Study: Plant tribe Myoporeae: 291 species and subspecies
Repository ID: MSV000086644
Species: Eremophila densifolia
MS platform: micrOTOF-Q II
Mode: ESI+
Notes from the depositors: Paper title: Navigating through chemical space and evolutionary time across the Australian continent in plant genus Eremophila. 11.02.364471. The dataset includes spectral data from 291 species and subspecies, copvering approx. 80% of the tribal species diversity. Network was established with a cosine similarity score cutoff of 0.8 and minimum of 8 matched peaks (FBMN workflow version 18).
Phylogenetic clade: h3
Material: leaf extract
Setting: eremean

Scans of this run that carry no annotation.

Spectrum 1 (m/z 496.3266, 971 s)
86.0946	6.9
104.1069	65.2
105.1118	9.2
184.0753	100.0
185.0789	7.3
300.1880	3.0
313.2647	4.6
326.3842	3.4
478.3356	8.0

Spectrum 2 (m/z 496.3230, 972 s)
86.0958	4.3
104.1068	59.6
105.1148	4.9
184.0744	100.0
185.0728	4.5
478.3367	6.2

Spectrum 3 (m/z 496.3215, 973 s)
60.0833	3.4
86.0943	5.1
104.1073	58.7
105.1088	5.1
184.0731	100.0
185.0755	3.8
478.3182	5.0
479.3376	3.8

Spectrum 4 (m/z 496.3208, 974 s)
86.0973	4.8
104.1081	75.0
105.1096	5.1
184.0744	100.0
185.0764	6.3
258.1035	4.4
315.2579	3.8
418.8225	3.5
478.3341	6.8

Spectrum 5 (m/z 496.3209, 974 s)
86.0972	10.3
104.1073	71.0
105.1305	3.1
184.0744	100.0
185.0703	4.7
419.2981	3.1
478.3202	7.7
478.3798	4.6

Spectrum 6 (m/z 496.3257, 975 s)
95.0869	3.8
104.1075	77.9
105.1167	3.3
184.0732	100.0
185.0758	5.5
478.3149	3.5

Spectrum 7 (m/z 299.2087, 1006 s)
67.0520	18.6
71.0506	4.6
79.0544	5.9
81.0702	100.0
82.0718	6.8
85.1014	28.7
93.0752	11.7
95.0870	21.6
113.0956	25.6
123.1157	66.7
124.1213	6.1
131.1070	5.0
133.0991	5.8
151.1080	8.6

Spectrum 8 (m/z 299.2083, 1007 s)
67.0561	14.0
79.0579	6.6
81.0703	100.0
82.0745	9.8
85.0997	20.2
93.0687	18.0
95.0505	8.1
95.0845	25.5
105.0730	5.8
113.0948	22.4
123.0802	6.8
123.1179	77.2
124.1202	9.6
151.1137	13.6

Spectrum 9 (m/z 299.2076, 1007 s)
67.0536	12.8
71.0470	7.2
79.0521	9.6
81.0694	100.0
82.0722	7.3
85.1010	19.4
93.0654	12.9
95.0847	18.6
113.0963	31.8
121.0959	6.1
123.1154	63.4
124.1191	11.8
133.0944	9.5
151.1107	15.3

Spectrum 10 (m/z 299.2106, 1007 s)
67.0544	13.9
69.0684	6.4
81.0695	100.0
85.1000	15.4
93.0689	17.3
95.0480	6.5
95.0852	25.7
105.0707	4.7
113.0984	14.5
123.1165	60.0
133.0921	6.5
151.1101	6.5

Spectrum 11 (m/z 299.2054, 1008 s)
57.0751	5.3
67.0530	7.5
79.0572	9.2
81.0695	100.0
82.0711	6.2
85.1016	23.1
95.0865	23.0
105.0680	5.9
107.0932	6.2
113.0975	30.3
123.1159	61.6
133.1086	5.5
141.1300	6.3
151.1111	6.2

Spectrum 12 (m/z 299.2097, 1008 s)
67.0534	15.6
81.0690	100.0
83.0886	6.4
85.1001	33.1
93.0699	15.5
95.0467	5.5
95.0835	18.3
96.0515	6.5
96.0925	7.0
109.0628	6.5
109.1056	5.6
113.0931	31.7
123.1191	61.1
151.1156	6.6

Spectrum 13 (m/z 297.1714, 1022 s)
95.0886	5.9
123.0422	10.9
137.0577	5.9
145.1064	5.2
151.0754	100.0

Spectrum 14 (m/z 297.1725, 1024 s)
93.0666	5.3
137.0563	10.9
151.0751	100.0
152.0856	7.2
159.1125	6.6

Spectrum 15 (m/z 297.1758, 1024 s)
117.0701	4.9
123.0450	10.7
137.0591	8.6
138.0658	4.8
145.0992	7.5
151.0745	100.0
152.0793	16.3
157.1010	5.1
159.1172	6.0

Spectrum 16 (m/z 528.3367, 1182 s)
81.0696	14.8
85.0292	4.6
107.0879	5.5
149.1014	4.9
167.1040	100.0
168.1177	10.9
285.2248	5.4

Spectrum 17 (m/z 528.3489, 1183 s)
81.0740	15.2
95.0906	6.9
123.0781	6.6
123.1057	4.9
149.0952	5.0
167.1055	100.0
168.1072	9.0
168.1302	14.1
267.1916	7.0
471.3100	6.3

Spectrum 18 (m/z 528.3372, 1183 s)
81.0692	16.0
85.0252	6.1
137.1020	5.8
149.0962	5.6
167.1066	100.0
168.1077	15.1
184.1270	4.6
285.1947	5.3

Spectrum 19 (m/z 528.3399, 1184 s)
81.0686	15.3
85.0297	3.7
107.0855	3.3
123.1346	4.5
167.1086	100.0
168.1074	10.5
239.2462	4.7
285.2027	6.2

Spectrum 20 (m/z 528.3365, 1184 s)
81.0695	19.7
107.0966	3.9
121.1056	4.7
123.1135	4.0
131.0775	4.6
166.1203	4.2
167.1063	100.0
168.1120	15.8
286.2399	4.9

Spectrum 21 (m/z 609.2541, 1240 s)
283.2637	33.1
446.2701	30.1
591.2568	100.0

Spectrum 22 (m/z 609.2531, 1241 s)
133.0819	64.3
489.3326	45.5
551.2908	47.3
591.2590	100.0

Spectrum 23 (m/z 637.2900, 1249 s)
393.0750	7.7
525.1875	13.4
581.2448	100.0
582.2507	47.2
616.8420	8.5

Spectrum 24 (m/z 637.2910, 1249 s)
393.1201	6.2
525.1795	12.6
581.2445	100.0
582.2399	28.5
583.2365	6.7

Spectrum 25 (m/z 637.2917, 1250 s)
337.0286	4.0
393.0809	8.1
525.1816	13.2
525.4045	3.7
581.2429	100.0
581.4202	4.2
582.2394	20.3
583.2526	7.9

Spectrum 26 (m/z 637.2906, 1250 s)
337.0228	7.6
393.0806	6.9
525.1853	7.9
525.2598	4.0
581.2406	100.0
582.2471	27.1
582.3147	11.0
583.2525	6.6

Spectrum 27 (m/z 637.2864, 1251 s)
393.0843	9.1
394.0855	5.3
525.1682	21.5
525.2861	4.4
526.1723	9.7
581.2444	100.0
582.2529	35.1
583.2659	4.2
583.3315	4.2
593.7293	3.9
621.6102	3.8

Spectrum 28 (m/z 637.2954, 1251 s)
229.2634	4.3
393.1441	4.3
469.1480	4.3
525.1848	11.4
526.1895	4.6
581.2496	94.8
582.2397	29.7
583.2537	7.0
637.3044	100.0

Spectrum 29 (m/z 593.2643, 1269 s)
592.2639	3.5
592.8270	3.2
593.2743	100.0

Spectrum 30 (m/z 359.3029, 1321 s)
67.0536	12.7
71.0850	92.7
81.0700	36.6
83.0857	42.2
85.1012	82.5
95.0860	100.0
97.1002	46.2
99.1158	14.2
109.1020	56.0
111.1160	22.5
123.1178	19.8
137.1310	14.8
267.2706	22.4
341.3073	15.9

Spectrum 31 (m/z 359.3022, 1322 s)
57.0673	14.3
67.0536	14.7
71.0849	93.2
81.0700	48.6
83.0849	39.4
85.1004	100.0
95.0858	81.3
97.1019	28.9
99.1170	16.3
109.1007	60.1
111.1174	16.4
123.1172	20.5
267.2640	22.6
341.3073	16.1

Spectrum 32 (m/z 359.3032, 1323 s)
67.0544	18.7
69.0696	23.4
71.0855	100.0
81.0688	53.0
83.0844	37.0
85.1011	81.3
95.0850	89.7
97.1010	47.1
99.1173	14.9
109.1020	45.8
111.1162	19.4
123.1167	23.6
267.2726	17.8
341.2997	15.8

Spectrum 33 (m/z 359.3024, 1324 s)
67.0525	21.4
69.0687	19.2
71.0849	100.0
81.0705	55.9
83.0859	43.2
85.1013	78.9
95.0870	84.2
97.1015	39.2
99.1163	20.9
109.1012	52.3
111.1153	19.6
123.1202	19.9
267.2708	25.8
341.3026	16.2

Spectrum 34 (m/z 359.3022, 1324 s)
67.0529	13.1
69.0684	17.8
71.0854	100.0
81.0694	48.0
83.0855	29.5
85.1009	74.2
95.0848	81.8
97.1018	36.5
99.1160	12.1
109.1021	39.4
111.1178	19.9
123.1151	18.0
267.2661	24.0
341.3036	17.2

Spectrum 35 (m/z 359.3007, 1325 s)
67.0537	32.6
69.0695	25.0
71.0857	100.0
81.0695	50.9
83.0850	31.4
85.1003	92.5
95.0855	100.0
97.1019	47.5
99.1160	18.7
109.1029	46.5
111.1177	21.7
123.1172	16.1
267.2661	37.9
341.3018	17.6

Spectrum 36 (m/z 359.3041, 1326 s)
67.0534	15.4
69.0686	20.2
71.0854	100.0
81.0687	43.3
83.0849	34.5
85.1015	95.9
86.1054	12.8
95.0848	95.6
97.1004	30.7
99.1168	20.2
109.1003	27.5
123.1148	19.7
267.2692	22.3
341.3072	18.8

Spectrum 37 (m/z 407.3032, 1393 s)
91.0566	6.9
93.0751	9.1
105.0703	9.4
107.0866	18.6
121.0665	18.9
123.0481	5.7
133.1042	21.3
135.1169	22.8
137.0921	8.0
161.0972	27.6
179.1066	100.0
180.1084	17.5
197.1170	11.1
229.2165	7.6

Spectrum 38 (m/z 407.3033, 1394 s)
85.0978	5.0
89.0691	5.4
93.0704	7.1
107.0872	22.1
121.0633	14.5
133.1006	18.8
135.1151	16.8
136.1200	5.2
161.0949	29.5
179.1098	100.0
180.1124	10.4
181.1087	6.9
197.1199	8.7
229.2244	4.5

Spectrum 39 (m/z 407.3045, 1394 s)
91.0515	5.9
93.0766	9.0
107.0835	32.0
108.0893	4.6
121.0645	19.1
123.1155	4.8
133.1020	24.9
135.1142	12.3
161.0926	29.7
179.1070	100.0
180.1103	25.9
197.1154	14.1
280.0828	4.6

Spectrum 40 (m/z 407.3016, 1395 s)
71.0894	3.7
77.0400	3.5
91.0537	3.7
93.0700	8.6
105.9234	3.4
107.0845	12.2
119.0891	4.1
121.0638	4.7
133.1015	19.1
135.1207	11.0
161.0974	21.7
162.0951	4.4
179.1072	100.0
180.1094	13.2

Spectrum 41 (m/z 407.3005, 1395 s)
93.0699	7.8
107.0842	18.2
107.1208	4.3
109.1008	5.2
121.0653	4.4
133.1008	18.3
135.1143	7.9
136.1220	5.4
151.1143	8.1
161.0950	32.7
179.1067	100.0
180.1103	14.6
197.1153	4.7
229.2158	6.7

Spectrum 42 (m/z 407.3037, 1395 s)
91.0510	3.8
93.0699	9.7
105.0667	4.2
107.0860	19.3
109.1049	5.6
121.0624	6.9
133.0986	21.3
135.1201	14.8
136.1144	5.0
161.0974	24.7
162.0966	4.3
179.1073	100.0
180.1125	12.2
229.2159	5.6

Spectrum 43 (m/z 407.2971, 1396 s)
91.0507	5.3
93.0726	11.6
95.0872	5.9
105.0674	6.8
107.0842	25.9
119.0835	5.4
121.0642	10.1
133.1023	19.2
135.1189	18.3
137.0907	5.4
161.0954	24.8
179.1086	100.0
180.1107	25.5
197.1150	6.8

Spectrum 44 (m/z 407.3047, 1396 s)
69.0699	5.0
71.0838	4.1
93.0682	7.5
105.0675	9.1
107.0861	42.1
121.0668	5.7
133.1026	21.4
135.1160	13.9
136.1228	5.2
161.0990	20.9
162.0944	4.5
179.1077	100.0
180.1095	21.9
229.2110	4.2

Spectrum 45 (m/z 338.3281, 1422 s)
69.0692	88.6
71.0855	45.1
81.0704	45.6
83.0847	100.0
85.1004	30.7
95.0855	46.7
97.0647	29.8
97.1030	86.7
100.0739	40.4
111.0796	46.0
111.1168	41.5
114.0916	34.1
135.1173	36.3
149.1356	32.1

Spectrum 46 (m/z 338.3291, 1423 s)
69.0695	93.5
71.0837	57.9
81.0700	50.3
83.0856	98.4
85.1004	33.3
86.0596	30.1
95.0862	45.9
97.0645	34.6
97.1009	100.0
100.0765	32.7
111.0809	32.6
111.1161	49.1
114.0903	57.9
121.0989	35.8

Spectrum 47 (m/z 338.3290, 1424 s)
69.0689	87.7
71.0853	34.7
81.0692	37.6
83.0853	100.0
95.0874	43.5
97.1011	95.2
100.0754	47.0
107.0850	27.5
109.1000	27.8
111.1157	50.3
114.0914	30.3
121.1002	35.4
128.1058	29.3
135.1171	33.2

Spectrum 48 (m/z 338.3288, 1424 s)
69.0694	79.9
71.0850	37.0
81.0696	59.0
83.0858	91.7
85.1012	31.8
95.0850	43.6
97.1008	100.0
100.0760	38.1
109.1005	36.6
111.0810	29.1
111.1178	37.1
121.1022	31.9
135.1176	28.1
149.1326	29.3

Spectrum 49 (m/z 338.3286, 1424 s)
69.0696	83.5
71.0847	30.3
81.0694	40.3
83.0858	80.0
85.1018	29.2
95.0855	32.8
97.0635	28.7
97.1017	100.0
100.0764	33.3
109.1013	28.4
111.1157	36.1
114.0907	47.7
121.1013	30.8
135.1173	42.0

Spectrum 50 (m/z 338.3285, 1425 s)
69.0698	86.4
71.0854	39.5
81.0711	45.2
83.0862	98.8
85.1004	46.7
95.0857	60.5
97.1016	100.0
100.0762	41.8
109.1010	40.1
111.0803	36.0
111.1176	50.7
114.0905	39.8
121.0990	36.0
135.1166	30.2

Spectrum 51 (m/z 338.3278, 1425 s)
69.0695	98.5
71.0870	39.0
81.0696	53.4
83.0856	100.0
95.0855	42.3
97.0649	34.4
97.1018	89.4
100.0746	56.6
109.1021	28.2
111.1168	33.7
114.0909	43.3
121.1007	37.5
125.0941	26.5
135.1169	45.0

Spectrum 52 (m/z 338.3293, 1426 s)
69.0699	97.8
71.0845	51.2
81.0708	49.1
83.0860	87.5
85.1006	41.4
93.0724	25.0
95.0856	43.0
97.1013	100.0
100.0761	52.8
109.1016	32.5
111.1169	61.6
114.0905	59.4
135.1155	35.6
149.1296	27.8

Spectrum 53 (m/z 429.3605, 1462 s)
71.0871	35.1
81.0750	34.6
93.0684	32.0
95.0886	33.3
97.1027	48.1
155.1086	100.0
156.1129	36.8
159.1141	24.2
163.1050	42.0
167.0668	28.6
175.1065	50.2
279.1293	24.7
393.3559	61.9
411.3656	85.3

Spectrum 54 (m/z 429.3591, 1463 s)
71.0852	33.8
81.0701	28.9
95.0859	65.2
109.1018	27.9
119.0846	29.3
123.1171	36.8
135.1204	27.9
155.1097	30.4
159.1182	43.8
175.1128	59.7
181.1428	25.4
290.2137	25.4
393.3458	41.3
411.3846	100.0

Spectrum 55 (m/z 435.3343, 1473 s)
93.0662	9.6
107.0933	7.2
121.0640	6.8
133.1002	10.2
135.1160	11.7
161.0979	13.9
162.1009	4.6
179.1063	100.0
180.1118	9.8

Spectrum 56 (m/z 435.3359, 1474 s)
93.0699	4.9
105.0699	4.0
107.0844	10.5
121.0648	5.8
123.0417	5.2
133.1009	13.5
135.1179	11.3
136.1217	7.4
161.0951	18.2
162.1062	5.7
179.1065	100.0
180.1121	16.4
197.1157	10.3

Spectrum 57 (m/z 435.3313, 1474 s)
77.0362	4.6
93.0712	4.8
107.0854	10.8
107.1089	6.7
121.0646	7.2
133.0996	15.6
135.1163	9.1
137.0586	5.2
161.1017	21.6
162.0996	6.2
179.1076	100.0
179.1828	3.6
180.1096	11.8
197.1110	4.1

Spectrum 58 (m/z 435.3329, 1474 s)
85.1076	3.8
93.0704	9.3
107.0873	13.2
109.1034	3.8
123.0384	4.1
123.1276	4.0
133.1002	23.5
134.1043	3.4
135.1144	15.5
161.0986	13.7
162.1002	4.4
179.1074	100.0
180.1124	13.7

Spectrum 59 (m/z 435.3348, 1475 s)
93.0689	7.7
107.0873	17.5
121.0597	5.4
133.1059	9.4
135.1177	20.3
161.0953	26.5
179.1060	100.0
180.1087	14.7
180.1492	5.3
197.1160	9.6

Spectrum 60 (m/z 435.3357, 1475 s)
93.0714	8.4
105.0665	10.1
107.0866	13.8
121.0640	6.9
133.1018	19.8
135.1165	9.6
151.1084	4.8
154.0625	4.3
161.0974	25.5
179.1062	100.0
179.1799	4.5
180.1104	12.2
197.1197	4.8
258.2636	4.2

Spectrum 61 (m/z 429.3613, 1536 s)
71.0867	5.9
85.0985	6.3
163.1151	12.7
165.0912	100.0
166.0884	9.9
175.1126	5.9
177.0872	7.1
191.1050	10.3
201.1224	6.7
205.1205	10.4
233.1597	9.9
261.1836	5.7
275.2011	7.2
289.2151	7.9

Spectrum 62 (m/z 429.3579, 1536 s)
71.0840	9.4
85.1003	16.8
97.1045	8.6
149.0928	8.0
163.1068	11.5
165.0908	100.0
166.0916	13.9
175.1141	8.9
177.0936	14.5
189.1284	10.3
191.1063	12.5
205.1238	20.0
219.1356	8.4
234.1657	7.7

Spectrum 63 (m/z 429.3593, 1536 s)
71.0863	7.5
85.1087	7.0
97.1009	6.5
163.1109	10.4
165.0896	100.0
166.0965	14.0
177.0911	14.6
191.1074	18.6
205.1177	19.9
215.1497	7.2
219.1364	8.4
233.1464	8.3
401.3489	5.4
411.3293	6.0

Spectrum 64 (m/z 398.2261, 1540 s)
165.1259	94.5
269.1401	100.0
